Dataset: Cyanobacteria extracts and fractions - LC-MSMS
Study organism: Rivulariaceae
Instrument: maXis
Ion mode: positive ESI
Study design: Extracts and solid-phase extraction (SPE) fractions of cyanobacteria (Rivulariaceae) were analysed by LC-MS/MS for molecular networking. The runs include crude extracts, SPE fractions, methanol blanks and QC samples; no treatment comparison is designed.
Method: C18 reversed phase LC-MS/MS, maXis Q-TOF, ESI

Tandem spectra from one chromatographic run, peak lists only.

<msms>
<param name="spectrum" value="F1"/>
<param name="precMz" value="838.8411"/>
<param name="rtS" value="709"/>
<mz>90.9442 106.9343 158.9409 226.9343 228.9398 240.9672 294.9270 362.9177 363.9247 430.9073 498.9018 565.0063 775.0634 836.5187</mz>
<RelativeIntensity>4 3 9 100 6 5 8 40 4 28 5 5 3 3</RelativeIntensity>
</msms>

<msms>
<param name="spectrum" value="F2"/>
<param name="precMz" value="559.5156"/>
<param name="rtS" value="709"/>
<mz>64.9416 123.0137 132.9598 158.9384 184.9596 204.0379 219.0840 226.9354 286.9795 353.0863 355.1365 423.2017 559.5150</mz>
<RelativeIntensity>2 3 3 4 4 3 3 4 6 2 2 2 100</RelativeIntensity>
</msms>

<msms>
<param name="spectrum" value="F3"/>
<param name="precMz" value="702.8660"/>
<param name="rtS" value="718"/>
<mz>90.9428 158.9403 160.9947 226.9337 227.9389 230.9633 294.9288 362.9187 430.9060</mz>
<RelativeIntensity>3 23 2 100 4 2 3 11 4</RelativeIntensity>
</msms>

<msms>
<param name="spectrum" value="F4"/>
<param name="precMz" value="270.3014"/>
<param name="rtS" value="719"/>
<mz>132.9605 134.9763 184.1846 186.2014 187.2024 203.0037 226.2318 227.2382 229.0918 254.2333 268.2476 270.3013</mz>
<RelativeIntensity>16 7 6 51 7 5 37 12 4 6 7 100</RelativeIntensity>
</msms>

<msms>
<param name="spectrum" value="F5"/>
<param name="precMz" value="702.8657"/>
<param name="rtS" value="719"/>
<mz>90.9433 158.9396 226.9333 227.9340 292.9500 294.9272 298.9594 362.9179 430.9080</mz>
<RelativeIntensity>12 23 100 4 2 3 2 20 3</RelativeIntensity>
</msms>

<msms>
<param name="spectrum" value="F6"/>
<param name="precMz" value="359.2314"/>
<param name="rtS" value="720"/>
<mz>90.9431 156.9619 158.9391 226.9358 357.1897 359.2314</mz>
<RelativeIntensity>33 6 19 6 8 100</RelativeIntensity>
</msms>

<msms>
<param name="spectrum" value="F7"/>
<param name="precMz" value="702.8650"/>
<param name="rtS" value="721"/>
<mz>90.9439 158.9412 160.9940 170.0108 200.9298 226.9339 230.9722 294.9266 362.9163 430.9124</mz>
<RelativeIntensity>8 27 2 2 3 100 2 5 18 4</RelativeIntensity>
</msms>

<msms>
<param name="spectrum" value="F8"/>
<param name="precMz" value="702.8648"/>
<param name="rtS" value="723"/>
<mz>90.9439 156.9822 158.9399 200.9330 226.9342 227.9408 294.9300 298.9615 361.9836 362.9197 363.9269 430.9046 639.0087</mz>
<RelativeIntensity>7 2 16 3 100 5 7 2 2 20 3 4 2</RelativeIntensity>
</msms>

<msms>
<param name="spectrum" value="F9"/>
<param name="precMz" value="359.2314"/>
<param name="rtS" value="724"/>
<mz>90.9440 158.9406 222.9637 226.9340 357.1956 359.2311</mz>
<RelativeIntensity>42 35 5 16 8 100</RelativeIntensity>
</msms>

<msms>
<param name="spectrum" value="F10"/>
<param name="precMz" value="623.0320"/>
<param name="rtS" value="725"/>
<mz>125.9637 158.9390 216.9041 226.9337 289.9315 311.9359 331.9404 349.9576 350.9490 351.9521 373.9544 391.9659 393.9640 395.9612 411.9777 413.9672 415.9681 455.9804 457.9760 475.9898 477.9840 540.0032 541.0080 558.0164 559.0139 621.4136 623.0317</mz>
<RelativeIntensity>6 9 9 13 6 4 5 6 4 6 7 4 20 7 5 13 14 11 6 10 34 90 9 29 5 5 100</RelativeIntensity>
</msms>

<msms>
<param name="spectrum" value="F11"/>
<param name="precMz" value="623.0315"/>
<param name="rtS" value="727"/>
<mz>158.9396 200.9335 216.9053 226.9332 269.9256 287.9364 331.9456 351.9496 373.9513 393.9636 413.9699 415.9612 455.9820 457.9808 475.9920 477.9852 478.9849 540.0049 541.0089 558.0137 623.0309</mz>
<RelativeIntensity>15 5 9 9 7 6 8 7 5 17 16 6 13 11 16 33 6 100 8 34 97</RelativeIntensity>
</msms>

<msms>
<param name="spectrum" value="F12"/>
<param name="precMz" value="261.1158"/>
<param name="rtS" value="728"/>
<mz>259.0958 261.1149</mz>
<RelativeIntensity>5 100</RelativeIntensity>
</msms>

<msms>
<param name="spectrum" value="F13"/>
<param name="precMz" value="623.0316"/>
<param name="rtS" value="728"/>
<mz>90.9425 216.9042 226.9341 269.9230 284.7995 289.9261 290.9130 331.9426 351.9521 353.9466 393.9635 395.9660 413.9695 415.9644 455.9827 457.9794 475.9923 477.9822 540.0033 541.0067 558.0153 621.4141 623.0312</mz>
<RelativeIntensity>4 5 6 5 3 4 3 10 6 4 13 5 8 8 10 4 14 24 71 9 19 3 100</RelativeIntensity>
</msms>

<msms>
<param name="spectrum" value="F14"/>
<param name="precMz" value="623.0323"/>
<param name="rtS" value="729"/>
<mz>158.9405 331.9433 351.9494 371.9562 373.9546 393.9636 413.9716 415.9652 455.9822 457.9752 475.9878 477.9846 478.9812 540.0025 541.0070 558.0167 559.0158 623.0322</mz>
<RelativeIntensity>4 10 6 4 4 16 8 8 21 5 19 31 4 77 11 30 4 100</RelativeIntensity>
</msms>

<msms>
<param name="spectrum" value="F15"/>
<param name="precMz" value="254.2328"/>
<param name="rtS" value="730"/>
<mz>97.0691 100.0801 128.1154 133.0746 137.1079 146.0613 151.1221 167.9735 170.1671 184.8662 210.2027 212.2184 213.0633 213.2229 254.2305</mz>
<RelativeIntensity>4 4 3 4 4 3 6 3 4 3 12 100 3 12 10</RelativeIntensity>
</msms>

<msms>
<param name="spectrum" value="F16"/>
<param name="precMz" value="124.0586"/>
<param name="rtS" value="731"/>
<mz>77.0047 83.0266 84.0095 84.0280 107.0295 121.0590 122.0693 124.0591</mz>
<RelativeIntensity>5 6 11 4 25 5 5 100</RelativeIntensity>
</msms>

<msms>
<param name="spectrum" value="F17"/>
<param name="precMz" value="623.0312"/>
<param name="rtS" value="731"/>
<mz>226.9323 289.9312 331.9411 351.9516 352.9344 353.9451 393.9636 413.9722 415.9653 455.9835 457.9796 475.9883 477.9850 540.0033 541.0042 558.0168 559.0162 623.0316</mz>
<RelativeIntensity>5 6 8 6 4 5 19 6 11 15 6 17 28 79 8 25 4 100</RelativeIntensity>
</msms>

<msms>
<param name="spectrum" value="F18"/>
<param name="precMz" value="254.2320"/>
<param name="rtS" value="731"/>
<mz>69.0331 83.0516 95.0482 97.0680 98.0618 100.0811 109.0714 114.0989 123.0879 128.1145 137.1062 167.9714 172.0634 184.8667 194.1725 198.1083 210.2038 211.2023 212.2186 213.2238 254.2311</mz>
<RelativeIntensity>6 5 4 6 2 6 6 4 3 6 5 3 2 5 3 2 9 4 100 13 10</RelativeIntensity>
</msms>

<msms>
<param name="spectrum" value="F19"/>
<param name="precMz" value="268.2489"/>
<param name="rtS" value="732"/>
<mz>69.0340 81.0359 83.0517 84.0529 86.0603 97.0680 100.0825 102.0946 111.0872 112.0818 114.0999 123.0883 128.1172 151.1243 157.0564 184.0955 184.1818 186.2010 187.2069 214.1603 224.2203 225.2134 226.2357 227.2376 268.2488</mz>
<RelativeIntensity>12 4 5 3 4 4 3 10 7 3 4 8 3 5 3 4 5 42 4 6 6 5 100 13 28</RelativeIntensity>
</msms>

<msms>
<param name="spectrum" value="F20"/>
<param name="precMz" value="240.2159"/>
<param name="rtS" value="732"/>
<mz>69.0331 81.0373 83.0514 86.0623 97.0715 111.0857 112.0820 114.0970 123.0868 128.1157 137.1041 179.1587 198.0846 198.2006 199.2052 240.2174</mz>
<RelativeIntensity>3 4 11 6 5 5 6 4 4 11 3 6 3 100 13 11</RelativeIntensity>
</msms>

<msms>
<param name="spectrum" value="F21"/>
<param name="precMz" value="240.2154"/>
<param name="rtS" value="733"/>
<mz>69.0330 72.0445 83.0519 86.0617 95.0523 97.0687 98.0670 100.0794 109.0704 111.0847 112.0856 114.0956 128.1153 140.1157 142.1326 154.1342 174.1058 179.1572 196.1876 197.1467 197.1809 198.2018 199.1035 199.2061 226.0952 240.2156</mz>
<RelativeIntensity>6 3 6 2 3 11 3 4 5 2 2 5 4 3 4 3 2 2 5 2 5 100 2 7 2 10</RelativeIntensity>
</msms>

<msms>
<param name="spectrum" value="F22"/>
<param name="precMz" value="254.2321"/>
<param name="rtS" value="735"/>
<mz>69.0319 72.0443 81.0348 83.0518 86.0631 95.0548 97.0735 98.0670 109.0482 111.0619 111.0872 123.0884 148.0604 151.1215 170.1660 210.2042 212.2191 213.2215 214.2245 254.2315</mz>
<RelativeIntensity>5 2 6 7 2 3 2 3 4 3 2 3 3 2 2 6 100 10 3 25</RelativeIntensity>
</msms>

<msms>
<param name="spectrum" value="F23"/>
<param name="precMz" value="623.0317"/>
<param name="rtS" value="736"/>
<mz>289.9314 291.9250 331.9441 351.9521 393.9630 413.9696 415.9648 455.9835 457.9804 475.9896 477.9847 540.0040 541.0079 558.0157 623.0320</mz>
<RelativeIntensity>5 4 9 7 18 9 10 13 5 17 28 84 8 28 100</RelativeIntensity>
</msms>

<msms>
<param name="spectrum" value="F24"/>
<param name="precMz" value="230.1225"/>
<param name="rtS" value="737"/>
<mz>82.0306 100.9256 101.9369 103.9312 107.0297 108.0335 109.0447 116.9225 117.9308 118.9375 119.9464 120.9341 121.9441 122.9359 124.0585 125.0411 125.0612 128.9348 129.9400 132.9172 134.9363 135.9427 137.9394 145.0518 145.9277 148.0610 149.0572 150.9326 155.9557 156.9581 162.0809 172.0655 173.0585 189.0943 217.8477 230.1225</mz>
<RelativeIntensity>2 4 2 3 34 2 2 5 3 27 7 7 2 2 71 2 6 10 5 2 3 3 2 2 3 27 20 7 2 2 3 6 2 8 2 100</RelativeIntensity>
</msms>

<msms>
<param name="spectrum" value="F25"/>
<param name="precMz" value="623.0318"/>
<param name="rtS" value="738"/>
<mz>289.9309 331.9424 351.9493 393.9631 413.9713 415.9650 455.9828 457.9753 475.9887 477.9854 540.0034 541.0075 558.0136 623.0317</mz>
<RelativeIntensity>5 7 6 14 10 10 13 4 17 31 79 9 27 100</RelativeIntensity>
</msms>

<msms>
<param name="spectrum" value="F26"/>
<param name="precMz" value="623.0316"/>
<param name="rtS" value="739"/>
<mz>287.9345 289.9301 331.9431 351.9503 373.9556 393.9635 413.9703 415.9655 455.9829 457.9786 475.9897 477.9853 540.0035 541.0055 558.0140 623.0322</mz>
<RelativeIntensity>4 6 7 7 4 17 11 12 15 5 17 30 80 9 27 100</RelativeIntensity>
</msms>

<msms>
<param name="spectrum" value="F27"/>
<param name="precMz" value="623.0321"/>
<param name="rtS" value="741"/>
<mz>269.9225 289.9295 329.9466 331.9433 351.9524 353.9465 393.9632 413.9701 415.9664 455.9827 457.9783 475.9895 477.9855 478.9811 540.0037 541.0085 558.0151 623.0323</mz>
<RelativeIntensity>4 6 4 8 6 5 19 12 11 17 5 19 31 4 82 9 27 100</RelativeIntensity>
</msms>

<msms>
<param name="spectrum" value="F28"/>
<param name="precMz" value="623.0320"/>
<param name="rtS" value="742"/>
<mz>269.9227 289.9302 291.9247 331.9427 351.9513 353.9469 393.9633 395.9596 413.9706 415.9666 455.9828 457.9786 475.9893 477.9854 540.0033 541.0064 558.0164 623.0318</mz>
<RelativeIntensity>4 6 4 10 7 4 19 4 12 10 15 4 17 33 84 9 25 100</RelativeIntensity>
</msms>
